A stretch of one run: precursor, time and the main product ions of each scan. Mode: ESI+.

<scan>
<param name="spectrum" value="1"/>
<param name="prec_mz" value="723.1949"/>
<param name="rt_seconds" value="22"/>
<x>104.0719 201.0148 381.0796 382.0835 383.0799 384.0784 622.0275</x>
<rel_int>0.04 0.04 1.00 0.20 0.11 0.05 0.09</rel_int>
</scan>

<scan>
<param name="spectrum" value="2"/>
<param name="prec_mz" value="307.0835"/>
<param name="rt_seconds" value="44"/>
<x>84.0462 85.0508 112.0394 116.0165 122.0651 130.0493 131.0459 142.0317 156.0649 160.0063 162.0232 175.1223 177.0336 179.0501 185.0369 189.0131 231.0446 232.0438 235.0199 289.1198 290.1143 305.1505</x>
<rel_int>0.52 0.32 0.29 0.34 0.32 0.92 0.58 0.51 0.26 0.28 0.63 0.28 0.84 0.74 1.00 0.29 0.98 0.31 0.39 0.29 0.28 0.48</rel_int>
</scan>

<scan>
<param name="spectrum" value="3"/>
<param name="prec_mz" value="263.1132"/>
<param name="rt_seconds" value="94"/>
<x>128.0689 133.0750 136.0867 145.0751 147.0940 148.0834 160.0856 161.0941 172.0849 173.0701 173.1062 174.0657 174.1032 175.0859 176.0822 200.0817 202.0943 204.0773 205.1317 217.1311 235.1359 246.0854</x>
<rel_int>0.29 0.49 0.27 0.30 0.45 0.27 1.00 0.25 0.28 0.25 0.25 0.41 0.70 0.26 0.33 0.72 0.27 0.28 0.34 0.30 0.39 0.44</rel_int>
</scan>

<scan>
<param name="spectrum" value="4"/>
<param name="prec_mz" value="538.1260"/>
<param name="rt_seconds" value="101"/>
<x>130.0519 131.9928 159.9934 177.0314 181.0587 199.0730 211.0163 216.0335 221.0976 231.0451 233.0585 235.0187 253.0782 261.0372 271.0226 285.1454 289.0296 295.1261 299.0692 306.0593 334.0511 335.0525</x>
<rel_int>0.27 0.16 0.15 0.19 0.16 0.29 0.15 0.14 0.15 1.00 0.16 0.15 0.15 0.32 0.14 0.20 0.46 0.23 0.14 0.78 0.70 0.15</rel_int>
</scan>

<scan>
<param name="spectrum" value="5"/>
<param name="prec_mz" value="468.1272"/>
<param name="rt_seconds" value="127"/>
<x>116.0180 128.0155 133.0519 142.0345 144.0121 162.0217 170.0211 179.0489 180.0518 190.0572 219.0406 233.0620 233.0972 236.0594 237.0608 245.0618 256.1331 275.0728 287.0983 321.0739 322.0714 393.1008</x>
<rel_int>0.27 0.25 0.31 0.25 0.30 0.53 0.19 0.49 0.21 0.20 0.49 0.23 0.21 0.40 0.20 0.24 0.19 0.54 0.23 1.00 0.20 0.31</rel_int>
</scan>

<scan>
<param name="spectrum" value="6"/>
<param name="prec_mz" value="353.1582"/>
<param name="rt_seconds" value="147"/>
<x>127.0382 178.0698 179.0822 180.0861 191.0845 205.0632 205.0956 207.1106 221.0995 233.0926 238.1282 250.1186 251.1220 264.1488 277.0792 278.0848 292.1404 294.1096 294.1508 295.1138 319.1013 336.1290</x>
<rel_int>0.07 0.08 1.00 0.09 0.24 0.08 0.16 0.09 0.07 0.09 0.15 0.90 0.15 0.14 0.11 0.08 0.12 0.18 0.08 0.07 0.09 0.08</rel_int>
</scan>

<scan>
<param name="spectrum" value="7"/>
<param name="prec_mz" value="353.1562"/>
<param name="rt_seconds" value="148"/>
<x>122.0581 145.0794 149.0709 172.0792 177.1046 179.0815 180.0821 188.0754 191.0808 193.0947 205.0972 225.1088 233.0995 247.1084 250.1187 251.1190 264.1440 277.0804 292.1417 294.1078 305.1702 351.1995</x>
<rel_int>0.07 0.07 0.07 0.07 0.09 1.00 0.12 0.10 0.14 0.11 0.28 0.07 0.08 0.08 0.63 0.15 0.12 0.13 0.16 0.14 0.07 0.10</rel_int>
</scan>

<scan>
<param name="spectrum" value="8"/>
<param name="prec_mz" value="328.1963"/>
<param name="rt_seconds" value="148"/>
<x>134.0989 149.1208 150.0770 150.1151 151.1272 161.1073 163.1221 164.0923 178.1102 179.1175 191.1178 192.1179 213.1232 215.1147 221.1296 233.1335 234.1226 238.1690 251.1388 269.1483 270.1534 328.1972</x>
<rel_int>0.12 0.12 0.11 0.17 0.12 0.11 0.17 0.10 0.38 0.90 0.45 0.10 0.12 0.15 0.21 0.19 0.11 0.16 0.36 1.00 0.10 0.54</rel_int>
</scan>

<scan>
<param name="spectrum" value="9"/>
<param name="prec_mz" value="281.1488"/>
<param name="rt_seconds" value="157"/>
<x>122.0796 132.0840 133.0740 135.0886 136.0934 144.9603 145.0736 147.0901 149.1063 150.1054 159.0903 177.1012 189.0998 190.1081 191.0841 193.0102 195.1134 201.1038 207.1111 261.1224 265.1147 281.1513</x>
<rel_int>0.18 0.19 0.18 0.19 0.18 0.19 0.21 0.24 1.00 0.17 0.34 0.22 0.31 0.17 0.18 0.19 0.40 0.18 0.22 0.20 0.18 0.59</rel_int>
</scan>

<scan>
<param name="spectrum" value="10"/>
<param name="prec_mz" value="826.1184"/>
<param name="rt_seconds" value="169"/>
<x>146.0598 188.0703 189.0741 205.0969 622.0282 623.0304</x>
<rel_int>0.03 0.44 0.04 0.19 1.00 0.12</rel_int>
</scan>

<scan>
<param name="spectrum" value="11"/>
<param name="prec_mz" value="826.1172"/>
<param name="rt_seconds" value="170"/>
<x>146.0594 188.0702 189.0730 205.0962 206.0994 540.0056 622.0282 623.0305 624.0342</x>
<rel_int>0.03 0.41 0.07 0.18 0.02 0.02 1.00 0.15 0.03</rel_int>
</scan>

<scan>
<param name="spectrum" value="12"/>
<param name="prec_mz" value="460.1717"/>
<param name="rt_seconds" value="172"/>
<x>90.0465 107.0308 112.0773 127.0380 130.0489 136.0743 144.0806 146.0583 146.0827 147.0667 159.0938 178.0993 188.0704 189.0726 205.0961 209.0973 219.1174 231.1127 237.0918 256.0831 355.2020 458.1891</x>
<rel_int>0.05 0.07 0.05 0.38 0.08 0.07 0.08 0.34 0.06 0.13 0.07 0.05 1.00 0.26 0.16 0.05 0.07 0.05 0.06 0.11 0.07 0.05</rel_int>
</scan>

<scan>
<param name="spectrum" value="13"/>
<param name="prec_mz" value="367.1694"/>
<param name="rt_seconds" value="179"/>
<x>94.0640 97.0797 112.0879 130.0533 132.0793 146.0619 151.0924 164.0688 166.0964 178.0907 179.0792 180.0852 188.0676 206.1259 221.0998 227.1370 235.1016 291.0957 293.1264 306.1496 350.1630 365.1843</x>
<rel_int>0.12 0.12 0.11 0.22 0.14 0.13 0.16 0.13 0.13 0.21 1.00 0.17 0.25 0.12 0.15 0.14 0.13 0.12 0.13 0.11 0.18 0.15</rel_int>
</scan>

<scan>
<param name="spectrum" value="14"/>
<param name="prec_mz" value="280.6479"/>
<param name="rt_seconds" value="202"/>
<x>104.0466 110.0723 120.0790 135.0954 146.0598 150.0995 165.0990 167.0890 178.0511 178.0920 179.1192 188.0815 189.1031 191.1129 194.0809 221.0912 239.1001 246.1384 263.1278 265.1184 279.0964 279.1323</x>
<rel_int>0.16 1.00 0.60 0.16 0.16 0.32 0.20 0.16 0.16 0.22 0.21 0.16 0.21 0.18 0.17 0.16 0.57 0.16 0.16 0.25 0.18 0.27</rel_int>
</scan>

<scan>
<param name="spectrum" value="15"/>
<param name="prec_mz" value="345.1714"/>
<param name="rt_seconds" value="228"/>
<x>84.0452 110.0714 138.0619 163.0810 176.0814 194.0921 195.0869 201.1011 205.0992 206.1337 207.1201 215.0819 217.0989 219.0798 221.1023 238.0682 249.0988 257.1200 264.1389 274.1275 306.1181 343.1701</x>
<rel_int>0.15 1.00 0.16 0.14 0.19 0.17 0.20 0.18 0.18 0.15 0.18 0.16 0.13 0.15 0.30 0.13 0.19 0.18 0.13 0.15 0.14 0.13</rel_int>
</scan>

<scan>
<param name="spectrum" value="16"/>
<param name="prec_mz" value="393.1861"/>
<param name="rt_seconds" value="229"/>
<x>105.0706 108.0811 114.1002 127.0388 134.0587 136.0754 148.0753 162.0858 174.0899 204.1047 205.0995 210.1121 218.0882 222.1165 246.1193 288.1346 305.1566 332.1625 334.1398 359.1671 391.1908 393.1813</x>
<rel_int>0.66 0.45 0.45 0.48 0.44 0.54 0.57 0.44 0.42 0.44 0.48 0.46 0.56 1.00 0.42 0.42 0.46 0.44 0.41 0.43 0.73 0.72</rel_int>
</scan>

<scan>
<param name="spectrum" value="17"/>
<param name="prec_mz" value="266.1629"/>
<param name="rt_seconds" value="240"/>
<x>84.0814 105.0347 112.1122 123.0444 124.0470 129.1395 133.0746 137.0605 165.0543 175.0854 222.1120 223.1156 249.1589</x>
<rel_int>0.04 0.03 0.12 1.00 0.06 0.03 0.04 0.06 0.08 0.03 0.23 0.03 0.02</rel_int>
</scan>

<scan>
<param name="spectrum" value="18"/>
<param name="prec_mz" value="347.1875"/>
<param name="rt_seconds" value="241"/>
<x>120.0820 123.0431 161.1067 163.0407 163.1228 165.0545 166.0841 182.0818 202.0952 209.0913 217.0959 220.1019 222.1135 223.1159 244.1423 287.1499 288.1432 290.1494 291.1558 293.1894 332.1718 345.1775</x>
<rel_int>0.07 0.30 0.34 0.13 0.14 0.08 0.05 0.05 0.06 0.06 0.06 0.07 0.18 0.08 0.08 0.37 0.06 1.00 0.16 0.07 0.08 0.10</rel_int>
</scan>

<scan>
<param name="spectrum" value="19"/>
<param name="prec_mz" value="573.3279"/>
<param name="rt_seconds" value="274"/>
<x>110.0754 130.0490 147.0463 150.0897 152.0718 153.0720 159.0957 178.0918 196.0980 222.1127 223.1147 255.1541 264.1223 293.1875 299.0725 371.1740 395.1611 411.1577 417.1547 448.1718 530.3015 573.3273</x>
<rel_int>0.30 0.30 0.28 0.23 0.30 0.27 0.22 0.27 0.21 1.00 0.45 0.22 0.23 0.24 0.44 0.27 0.22 0.23 0.23 0.23 0.32 0.86</rel_int>
</scan>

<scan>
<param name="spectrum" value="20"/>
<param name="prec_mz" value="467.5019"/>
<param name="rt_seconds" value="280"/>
<x>120.0793 129.1015 139.0894 143.0872 163.0384 166.0860 169.0958 177.1030 187.1064 198.1243 205.0972 207.1121 209.0922 215.1044 216.1308 217.1337 220.0958 226.1179 233.1287 253.1198 261.1188 465.2097</x>
<rel_int>0.63 0.74 0.17 0.15 0.16 0.57 0.15 0.24 1.00 0.26 0.17 0.15 0.39 0.16 0.29 0.23 0.31 0.16 0.18 0.36 0.20 0.21</rel_int>
</scan>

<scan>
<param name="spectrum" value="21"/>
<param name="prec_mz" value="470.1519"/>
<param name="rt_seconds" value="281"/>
<x>84.0804 120.0801 129.1010 130.0507 136.0758 142.0502 147.0430 150.0556 177.0541 184.0706 208.0635 209.0918 217.1325 221.0935 222.0725 227.1210 233.1264 243.1326 253.0339 270.0605 336.0725 355.0815</x>
<rel_int>0.56 0.52 1.00 0.83 0.44 0.33 0.49 0.38 0.36 0.45 0.58 0.64 0.36 0.34 0.50 0.34 0.36 0.33 0.46 0.52 0.40 0.45</rel_int>
</scan>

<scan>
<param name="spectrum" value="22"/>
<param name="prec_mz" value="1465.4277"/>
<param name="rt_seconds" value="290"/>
<x>111.0464 271.0618 286.8528 287.0818 433.1117 541.1140 677.2487 703.1697 704.1655 865.2123 866.2283 887.2537 995.2589 1011.2817 1012.2767 1157.3156 1158.3186 1173.3184 1174.3148 1303.3943 1305.3849 1465.4259</x>
<rel_int>0.15 0.49 0.21 0.19 0.21 0.67 0.17 0.61 0.35 0.15 0.35 0.15 0.15 0.46 0.36 0.20 0.32 0.29 0.25 0.20 0.16 1.00</rel_int>
</scan>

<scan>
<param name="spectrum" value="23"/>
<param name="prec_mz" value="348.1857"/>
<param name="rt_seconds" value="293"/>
<x>100.0758 112.1123 123.0444 124.0471 129.1386 136.0757 137.0598 165.0544 222.1126 223.1153 293.1857 294.1878</x>
<rel_int>0.02 0.05 1.00 0.06 0.03 0.02 0.05 0.14 0.82 0.10 0.23 0.04</rel_int>
</scan>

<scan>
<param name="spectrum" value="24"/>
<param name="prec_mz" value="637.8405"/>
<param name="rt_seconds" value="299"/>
<x>120.0815 129.1020 130.0484 147.0775 183.1486 184.1082 195.0777 207.1127 212.1022 221.1279 222.1156 246.1419 266.1504 276.1700 308.1593 325.1859 326.1738 440.2124 491.2586 502.2925 590.3359 621.3281</x>
<rel_int>0.39 1.00 0.68 0.68 0.36 0.70 0.42 0.33 0.51 0.52 0.34 0.58 0.61 0.45 0.68 0.80 0.66 0.74 0.33 0.49 0.36 0.35</rel_int>
</scan>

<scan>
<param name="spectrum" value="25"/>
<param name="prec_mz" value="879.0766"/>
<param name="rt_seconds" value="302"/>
<x>129.1020 147.0448 185.1649 244.1277 246.1419 271.0597 272.0627 289.0705 290.0763 293.1007 433.1125 456.2782 570.3257 725.2073 726.2092 736.3976 792.9463 793.4397 865.4781 865.9804 866.4808 866.9874</x>
<rel_int>0.12 0.10 0.04 0.04 0.04 1.00 0.16 0.05 0.03 0.08 0.14 0.04 0.05 0.20 0.05 0.04 0.04 0.04 0.29 0.31 0.18 0.05</rel_int>
</scan>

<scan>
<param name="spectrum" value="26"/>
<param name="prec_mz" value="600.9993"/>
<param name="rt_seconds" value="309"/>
<x>84.0443 84.0805 129.1015 147.0416 147.0762 157.1312 183.1465 185.1276 187.1061 200.1372 207.1182 215.1003 271.0577 276.1697 308.0898 326.1704 341.1481 356.2444 484.2738 503.2920 527.3228 599.2715</x>
<rel_int>0.49 0.76 1.00 0.42 0.42 0.75 0.42 0.59 0.66 0.46 0.48 0.63 0.54 0.65 0.40 0.42 0.44 0.41 0.39 0.37 0.38 0.42</rel_int>
</scan>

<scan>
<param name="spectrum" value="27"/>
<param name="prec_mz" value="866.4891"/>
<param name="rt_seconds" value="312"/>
<x>84.0461 86.1075 129.0999 137.0700 147.0426 185.1391 196.0654 238.0805 246.1459 271.0579 287.0578 288.0761 305.1032 325.1310 501.4239 539.1711 615.1688 655.3179 704.2691 864.2861 864.4834 866.4854</x>
<rel_int>0.04 0.03 0.04 0.03 0.04 0.04 0.03 0.03 0.04 0.05 0.04 0.03 0.04 0.04 0.03 0.04 0.03 0.04 0.06 0.04 0.03 1.00</rel_int>
</scan>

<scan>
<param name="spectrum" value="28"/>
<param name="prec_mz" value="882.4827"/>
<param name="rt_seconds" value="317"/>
<x>129.1006 147.0447 183.1495 186.1263 211.1421 271.0584 298.1745 371.1531 425.2332 454.1951 472.2047 484.2463 567.2764 585.2865 725.2012 762.4084 818.9471 819.4376 828.9125 876.4313 876.4702 882.4816</x>
<rel_int>0.09 0.06 0.09 0.10 0.05 0.39 0.05 0.06 0.06 0.05 0.07 0.07 0.05 0.07 0.06 0.08 0.07 0.05 0.06 0.05 0.08 1.00</rel_int>
</scan>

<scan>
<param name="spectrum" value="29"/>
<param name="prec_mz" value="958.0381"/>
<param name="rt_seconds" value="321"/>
<x>129.1001 138.0539 147.0743 157.1319 168.0679 185.1275 204.0895 230.1154 271.0603 298.2114 356.1908 357.1886 374.2072 397.2758 590.3291 640.4001 649.3727 736.3931 834.9718 884.5063 885.0045 958.0394</x>
<rel_int>0.24 0.14 0.14 0.12 0.08 0.17 0.14 0.09 0.09 0.26 0.07 0.07 0.09 0.08 0.10 0.08 0.09 0.10 0.10 0.08 0.11 1.00</rel_int>
</scan>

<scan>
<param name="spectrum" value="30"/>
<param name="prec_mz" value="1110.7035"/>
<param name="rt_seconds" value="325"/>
<x>110.0720 129.0665 129.1019 159.0935 175.1074 271.0583 324.1329 349.1553 377.1542 448.1935 563.2189 564.2234 1069.4409 1069.6721 1070.4456 1089.1813 1096.6912 1096.9427 1097.1903 1097.4495 1101.9497 1110.6882</x>
<rel_int>0.67 0.28 0.27 0.30 0.35 0.29 0.38 0.44 1.00 0.33 0.77 0.36 0.29 0.28 0.37 0.27 0.31 0.46 0.38 0.34 0.26 0.46</rel_int>
</scan>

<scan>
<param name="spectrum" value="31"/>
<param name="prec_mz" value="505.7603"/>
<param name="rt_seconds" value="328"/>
<x>98.9880 110.0703 119.0484 120.0795 129.1007 136.0742 137.0792 152.1414 167.0837 186.1294 193.0959 194.0992 194.1308 221.0873 237.1315 253.0933 254.1588 263.1352 312.1866 350.2137 398.3376 399.3401</x>
<rel_int>0.08 0.22 0.11 0.25 0.07 1.00 0.09 0.08 0.07 0.16 0.41 0.11 0.10 0.07 0.18 0.09 0.18 0.37 0.10 0.11 0.47 0.15</rel_int>
</scan>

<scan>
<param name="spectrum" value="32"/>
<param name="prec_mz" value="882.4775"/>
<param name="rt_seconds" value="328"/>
<x>97.0312 110.0692 120.0775 123.0437 129.0504 129.1003 130.0653 147.0419 159.0896 167.0831 221.0978 230.1100 249.1011 271.0572 271.2043 435.1512 810.7531 830.7353 878.4432 879.4483 880.4503 882.4785</x>
<rel_int>0.08 0.12 0.09 0.08 0.08 0.08 0.09 0.11 0.18 0.08 0.09 0.08 0.26 0.50 0.08 0.13 0.08 0.09 0.08 0.16 0.18 1.00</rel_int>
</scan>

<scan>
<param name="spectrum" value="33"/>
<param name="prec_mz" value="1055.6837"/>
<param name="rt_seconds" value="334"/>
<x>110.0716 120.0796 130.0635 136.0744 159.0916 233.1256 240.0957 271.0578 306.1182 349.1576 373.1903 377.1575 378.1587 448.1947 563.2203 564.2220 995.6716 1018.9409 1051.1836 1051.4371 1051.6836 1055.6847</x>
<rel_int>0.73 0.23 0.26 0.15 0.40 0.14 0.16 0.15 0.13 0.18 0.14 0.50 0.18 0.14 0.55 0.16 0.16 0.14 0.20 0.20 0.13 1.00</rel_int>
</scan>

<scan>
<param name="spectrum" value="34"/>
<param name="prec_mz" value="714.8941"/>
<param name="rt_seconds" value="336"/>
<x>123.0767 129.1039 169.1354 173.0921 183.1472 187.0766 187.1433 201.1248 203.0629 254.1563 300.1232 425.2427 440.2312 500.7848 509.8118 544.3251 547.8254 552.8300 553.3301 553.8394 612.6498 644.3288</x>
<rel_int>0.15 0.31 0.14 0.16 0.17 0.15 0.14 0.17 0.16 0.16 0.16 0.16 0.15 0.18 0.16 0.17 0.21 1.00 0.44 0.25 0.14 0.18</rel_int>
</scan>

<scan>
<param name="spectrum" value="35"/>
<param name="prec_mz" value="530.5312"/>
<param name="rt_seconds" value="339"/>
<x>88.0409 103.0370 110.0684 113.0690 121.0882 129.1023 136.0728 156.0649 177.0592 193.0972 217.1365 225.0911 253.1889 295.1016 340.2059 398.3371 455.2504 526.7725 527.2762 527.7750 528.2823 528.7883</x>
<rel_int>0.12 0.14 0.17 0.15 0.13 0.24 0.24 0.13 0.16 0.23 0.12 0.15 0.18 0.13 0.12 0.31 0.18 0.13 1.00 0.91 0.32 0.28</rel_int>
</scan>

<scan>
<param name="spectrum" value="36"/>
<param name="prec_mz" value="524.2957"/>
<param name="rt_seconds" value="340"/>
<x>85.0307 91.0399 109.0287 127.0385 129.0555 145.0501 147.0662 398.3409 399.3446 400.3512 453.7453</x>
<rel_int>0.07 0.03 0.03 0.08 0.06 0.03 0.03 1.00 0.37 0.05 0.02</rel_int>
</scan>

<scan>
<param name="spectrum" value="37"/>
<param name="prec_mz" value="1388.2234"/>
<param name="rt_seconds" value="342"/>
<x>110.0722 159.0923 175.1088 181.1011 324.1254 349.2169 377.1551 389.2108 448.1971 563.2247 564.2192 859.3586 1309.1960 1330.5658 1331.5226 1362.5553 1362.8956 1376.9071 1380.2883 1381.2520 1382.3246 1388.2306</x>
<rel_int>0.43 0.22 0.14 0.24 0.18 0.14 0.43 0.18 0.27 0.75 0.16 0.14 0.18 0.14 0.16 0.14 0.16 0.16 0.27 0.17 0.15 1.00</rel_int>
</scan>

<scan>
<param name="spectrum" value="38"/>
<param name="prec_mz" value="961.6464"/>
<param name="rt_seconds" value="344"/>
<x>114.0516 120.0827 129.0974 130.0639 132.0796 136.0730 141.0654 159.0829 160.0811 160.0881 183.1480 187.0718 187.1486 233.1332 280.1678 378.1939 532.2512 714.3605 915.6524 927.8641 957.1483 961.6601</x>
<rel_int>0.18 0.25 0.31 0.37 0.19 0.18 0.70 0.38 0.33 0.21 0.59 1.00 0.24 0.19 0.23 0.24 0.20 0.21 0.24 0.20 0.24 0.25</rel_int>
</scan>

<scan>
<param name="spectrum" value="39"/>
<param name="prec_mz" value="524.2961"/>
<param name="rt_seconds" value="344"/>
<x>87.0456 97.0290 98.0983 110.0695 115.0907 127.0378 129.0531 129.1068 138.0869 139.1075 145.0501 147.0679 163.0600 271.0598 272.0788 312.1381 334.1342 335.1804 398.3416 399.3457 419.2359 445.7426</x>
<rel_int>0.11 0.14 0.12 0.20 0.11 0.17 0.10 0.11 0.09 0.10 0.26 0.09 0.10 0.10 0.11 0.10 0.11 0.10 1.00 0.29 0.11 0.13</rel_int>
</scan>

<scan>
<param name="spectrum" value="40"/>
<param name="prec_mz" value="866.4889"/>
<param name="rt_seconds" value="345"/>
<x>866.4899</x>
<rel_int>1.00</rel_int>
</scan>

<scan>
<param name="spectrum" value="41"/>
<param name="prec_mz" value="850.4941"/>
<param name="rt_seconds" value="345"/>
<x>101.0726 116.0704 120.0807 129.1019 147.0766 175.1110 185.1673 213.1595 221.1025 227.1042 233.1519 244.1816 394.1142 415.1504 697.9202 752.4127 790.1025 827.4106 847.4212 848.3343 848.4599 850.4934</x>
<rel_int>0.01 0.01 0.02 0.02 0.01 0.01 0.01 0.02 0.01 0.01 0.01 0.01 0.01 0.01 0.01 0.01 0.01 0.01 0.01 0.01 0.01 1.00</rel_int>
</scan>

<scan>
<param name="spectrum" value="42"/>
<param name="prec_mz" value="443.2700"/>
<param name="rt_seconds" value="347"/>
<x>85.0291 129.0545 398.3420 399.3449 400.3468</x>
<rel_int>0.03 0.03 1.00 0.27 0.04</rel_int>
</scan>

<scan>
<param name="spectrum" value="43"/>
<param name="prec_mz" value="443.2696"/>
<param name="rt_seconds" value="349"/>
<x>85.0295 97.0304 129.0541 398.3421 399.3448 400.3494</x>
<rel_int>0.06 0.02 0.04 1.00 0.37 0.06</rel_int>
</scan>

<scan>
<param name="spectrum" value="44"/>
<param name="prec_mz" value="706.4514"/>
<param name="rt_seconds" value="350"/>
<x>704.4328 706.4510</x>
<rel_int>0.03 1.00</rel_int>
</scan>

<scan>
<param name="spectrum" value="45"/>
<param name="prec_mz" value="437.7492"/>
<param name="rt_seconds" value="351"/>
<x>83.0484 85.0314 97.0318 98.0973 102.0564 123.0413 127.0405 129.0119 129.0561 130.0585 147.0698 177.8978 183.1230 185.0094 228.0970 295.1949 314.1260 380.3410 398.3400 399.3442 400.3438 437.7500</x>
<rel_int>0.03 0.08 0.03 0.15 0.03 0.03 0.05 0.03 0.06 0.03 0.03 0.03 0.03 0.03 0.03 0.03 0.03 0.03 1.00 0.39 0.08 0.10</rel_int>
</scan>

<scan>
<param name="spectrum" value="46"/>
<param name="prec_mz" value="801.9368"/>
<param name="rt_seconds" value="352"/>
<x>110.0720 136.0770 145.0489 167.0920 183.1132 183.1475 184.1510 185.1630 186.1688 189.1262 199.1094 211.1414 213.1585 214.1633 227.1013 279.2316 326.1667 326.2448 371.1453 604.2658 785.0858 790.4222</x>
<rel_int>0.18 0.24 0.15 0.12 0.13 0.33 0.13 1.00 0.27 0.29 0.31 0.33 0.94 0.21 0.44 0.14 0.28 0.18 0.13 0.13 0.13 0.13</rel_int>
</scan>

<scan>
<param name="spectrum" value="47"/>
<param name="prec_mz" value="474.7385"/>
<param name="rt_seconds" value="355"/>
<x>84.0461 95.0481 98.9836 111.0430 127.0385 129.0558 145.0471 151.0152 152.9949 164.9960 176.9918 201.0049 209.0204 227.0310 243.0247 335.0988 398.3412 398.3973 399.3439 400.3486 404.6996 472.2240</x>
<rel_int>0.03 0.03 0.31 0.03 0.07 0.03 0.07 0.04 0.05 0.09 0.03 0.04 0.06 0.08 0.12 0.03 1.00 0.07 0.37 0.05 0.04 0.04</rel_int>
</scan>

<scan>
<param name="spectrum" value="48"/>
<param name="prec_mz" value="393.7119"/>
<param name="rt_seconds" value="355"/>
<x>98.0982 98.9820 99.0418 105.0754 112.0479 126.1283 127.0343 134.9841 143.1013 149.0261 150.1212 164.9940 185.0977 186.0159 191.0057 204.1116 209.0196 227.0317 230.0590 305.1100 327.1850 365.8710</x>
<rel_int>0.59 0.47 0.45 0.58 0.55 0.54 0.43 0.42 0.44 0.86 1.00 0.88 0.60 0.43 0.42 0.42 0.62 0.69 0.60 0.54 0.48 0.49</rel_int>
</scan>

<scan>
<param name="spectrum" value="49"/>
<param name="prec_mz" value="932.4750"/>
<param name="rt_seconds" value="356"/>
<x>87.0548 95.0520 98.0924 129.1006 147.0755 167.1161 232.0856 271.0612 300.1203 398.3369 706.4538 786.4320 821.5336 823.3184 834.5020 843.8351 852.5048 891.6779 917.5178 920.5173 925.5558 932.4733</x>
<rel_int>0.03 0.03 0.03 0.03 0.04 0.03 0.03 0.04 0.04 0.03 0.08 0.03 0.04 0.03 0.03 0.03 0.04 0.03 0.04 0.03 0.03 1.00</rel_int>
</scan>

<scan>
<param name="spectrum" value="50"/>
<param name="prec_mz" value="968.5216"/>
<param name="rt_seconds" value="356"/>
<x>138.0536 145.0523 168.0634 169.1400 176.1001 185.0886 218.1447 281.2561 300.1104 317.1354 585.2908 657.9419 818.3339 876.8138 910.1307 916.9337 920.8514 947.8705 965.5399 966.5079 966.9478 968.5201</x>
<rel_int>0.04 0.04 0.03 0.03 0.02 0.02 0.03 0.02 0.03 0.03 0.03 0.03 0.03 0.03 0.03 0.03 0.03 0.03 0.02 0.05 0.03 1.00</rel_int>
</scan>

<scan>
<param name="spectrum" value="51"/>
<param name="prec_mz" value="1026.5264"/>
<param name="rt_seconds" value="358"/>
<x>101.0718 104.0589 120.0789 132.0515 159.0909 159.1074 217.1156 230.0743 249.0945 250.1003 300.1159 338.2212 373.1816 398.3294 662.5714 869.4832 880.4750 987.2505 1023.6595 1023.9272 1024.4978 1026.5266</x>
<rel_int>0.03 0.03 0.03 0.04 0.04 0.04 0.03 0.03 0.04 0.03 0.03 0.03 0.03 0.03 0.03 0.03 0.04 0.03 0.05 0.04 0.04 1.00</rel_int>
</scan>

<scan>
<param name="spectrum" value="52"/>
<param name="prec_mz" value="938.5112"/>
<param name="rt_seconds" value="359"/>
<x>189.0750 380.3323 381.3354 398.3416 734.4421 894.5188 895.5250 896.5228 938.5106</x>
<rel_int>0.02 0.01 0.01 0.01 0.01 0.06 0.04 0.01 1.00</rel_int>
</scan>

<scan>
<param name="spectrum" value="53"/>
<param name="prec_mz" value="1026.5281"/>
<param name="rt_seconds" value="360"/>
<x>84.1046 98.0570 129.0685 144.0616 147.0611 218.0923 228.1302 293.1051 302.1723 333.0885 422.2175 436.2435 517.2281 581.7297 733.8542 816.7654 873.7263 911.3196 987.8253 1024.4023 1024.4419 1026.5278</x>
<rel_int>0.03 0.04 0.03 0.04 0.08 0.04 0.04 0.04 0.04 0.03 0.04 0.03 0.04 0.04 0.04 0.04 0.04 0.04 0.04 0.04 0.07 1.00</rel_int>
</scan>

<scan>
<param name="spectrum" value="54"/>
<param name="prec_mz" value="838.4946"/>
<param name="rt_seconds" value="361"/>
<x>84.0808 93.0755 110.0741 120.0830 129.1011 183.1428 201.0723 213.1575 227.1079 245.1239 253.1939 263.0602 301.1292 355.1845 412.2628 511.9237 567.2877 595.6957 602.8850 604.8248 663.0539 838.4919</x>
<rel_int>0.02 0.02 0.02 0.02 0.04 0.03 0.03 0.03 0.02 0.02 0.02 0.03 0.02 0.02 0.02 0.02 0.02 0.02 0.02 0.02 0.02 1.00</rel_int>
</scan>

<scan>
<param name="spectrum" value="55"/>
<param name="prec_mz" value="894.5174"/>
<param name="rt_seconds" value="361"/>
<x>111.0463 116.0692 120.0775 129.1018 136.0758 149.1375 153.1180 170.0852 172.0765 188.1428 218.1555 223.0532 233.1000 245.1307 344.1971 589.3048 652.5013 841.7458 879.6130 891.1638 892.5076 894.5218</x>
<rel_int>0.03 0.06 0.03 0.03 0.07 0.03 0.04 0.04 0.04 0.03 0.04 0.03 0.03 0.04 0.03 0.03 0.03 0.03 0.04 0.03 0.05 1.00</rel_int>
</scan>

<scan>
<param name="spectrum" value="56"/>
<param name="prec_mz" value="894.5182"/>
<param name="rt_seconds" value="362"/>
<x>116.0703 129.1013 136.0752 187.1432 195.0755 217.1395 233.1607 263.2053 271.0565 284.1546 526.1791 666.3934 710.4060 731.4427 852.5082 853.5106 867.7763 874.8546 879.3594 885.7972 892.5029 894.5210</x>
<rel_int>0.01 0.01 0.01 0.01 0.01 0.01 0.01 0.01 0.01 0.01 0.01 0.01 0.01 0.01 0.01 0.01 0.01 0.01 0.01 0.01 0.01 1.00</rel_int>
</scan>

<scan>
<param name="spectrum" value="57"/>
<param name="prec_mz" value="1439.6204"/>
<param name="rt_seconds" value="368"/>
<x>116.0715 157.0974 159.0749 187.1441 234.1638 245.1249 257.1979 447.2194 1056.7544 1166.5980 1297.3879 1365.9724 1376.8776 1387.6410 1400.6154 1401.5919 1401.9399 1402.1787 1402.2594 1432.3247 1433.6198 1439.6285</x>
<rel_int>0.25 0.15 0.15 0.16 0.15 0.26 0.12 0.11 0.13 0.11 0.11 0.11 0.12 0.12 0.14 0.15 0.12 0.14 0.12 0.11 0.16 1.00</rel_int>
</scan>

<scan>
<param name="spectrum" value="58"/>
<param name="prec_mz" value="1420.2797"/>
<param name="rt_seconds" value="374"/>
<x>87.1049 116.0686 120.0781 129.1030 185.0948 185.1141 217.1399 245.1252 246.1326 263.1409 1376.3610 1381.6227 1381.9471 1382.2797 1382.9099 1382.9834 1383.6366 1408.6588 1414.3984 1414.9685 1415.2476 1420.2814</x>
<rel_int>0.07 0.15 0.07 0.08 0.07 0.07 0.06 0.16 0.12 0.06 0.06 0.14 0.18 0.11 0.11 0.11 0.07 0.07 0.06 0.09 0.06 1.00</rel_int>
</scan>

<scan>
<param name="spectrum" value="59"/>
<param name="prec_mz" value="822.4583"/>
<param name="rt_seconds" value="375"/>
<x>120.0804 129.1013 165.1013 183.1124 185.1640 213.1595 229.1179 230.1156 241.0820 247.1249 258.1081 276.1339 326.1704 357.1765 358.1645 375.1878 389.2177 405.1734 455.2557 584.3395 763.4141 822.4573</x>
<rel_int>0.67 0.43 0.37 0.33 0.46 0.37 0.94 0.34 0.40 0.35 0.56 1.00 0.38 0.83 0.41 0.59 0.36 0.46 0.41 0.50 0.43 0.71</rel_int>
</scan>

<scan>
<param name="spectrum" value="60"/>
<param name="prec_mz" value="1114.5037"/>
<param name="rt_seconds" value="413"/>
<x>109.1103 116.0714 120.0795 143.1167 191.0146 227.1810 229.1509 237.1206 249.1342 254.1486 439.1094 801.7252 908.4643 999.7908 1043.6611 1047.7955 1069.1752 1076.4366 1084.9601 1097.9271 1101.9893 1112.3035</x>
<rel_int>0.16 1.00 0.16 0.15 0.19 0.15 0.14 0.15 0.14 0.15 0.15 0.17 0.17 0.15 0.22 0.14 0.13 0.19 0.16 0.14 0.13 0.27</rel_int>
</scan>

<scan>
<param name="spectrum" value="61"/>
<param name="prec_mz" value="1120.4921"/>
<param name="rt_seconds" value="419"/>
<x>86.0973 116.0692 120.0793 136.0746 187.1427 229.1553 229.1883 230.1586 237.1219 251.0941 284.1489 286.1006 537.2882 567.2701 852.1207 1007.0336 1052.1957 1092.3928 1113.9763 1114.2703 1116.5378 1120.4923</x>
<rel_int>0.17 1.00 0.53 0.17 0.21 0.47 0.11 0.17 0.12 0.12 0.11 0.11 0.12 0.13 0.12 0.11 0.15 0.14 0.16 0.12 0.18 0.25</rel_int>
</scan>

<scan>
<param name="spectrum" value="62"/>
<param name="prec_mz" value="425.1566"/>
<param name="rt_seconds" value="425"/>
<x>84.0808 120.0578 120.0818 122.0618 125.0632 136.0773 149.1046 181.0998 210.9227 211.0960 237.0876 277.1189 283.1600 288.0727 295.2135 305.0959 340.1947 342.1743 359.0836 365.1336 379.1873 425.1560</x>
<rel_int>0.07 0.10 0.13 0.11 0.09 0.07 0.07 0.09 0.09 0.07 0.08 0.07 0.09 0.09 0.08 0.15 0.08 0.09 0.07 0.08 0.07 1.00</rel_int>
</scan>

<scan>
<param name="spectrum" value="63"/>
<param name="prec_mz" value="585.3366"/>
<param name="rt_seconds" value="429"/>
<x>83.0520 95.0908 102.0941 102.1126 110.0698 115.0409 123.1157 125.0943 136.0732 159.0648 202.1069 216.1230 217.1259 269.0110 312.6651 324.2256 326.0064 371.2104 371.3835 372.2269 558.0189 585.3384</x>
<rel_int>0.05 0.04 0.05 0.05 0.05 0.07 0.22 0.07 0.06 0.17 0.07 1.00 0.17 0.05 0.06 0.04 0.05 0.07 0.04 0.05 0.05 0.26</rel_int>
</scan>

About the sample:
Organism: Solanum tuberosum
Instrument: maXis Impact
Method: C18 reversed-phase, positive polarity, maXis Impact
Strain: Atlantic
Treatment: Fries
Flesh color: White
Material: potato tuber
Study: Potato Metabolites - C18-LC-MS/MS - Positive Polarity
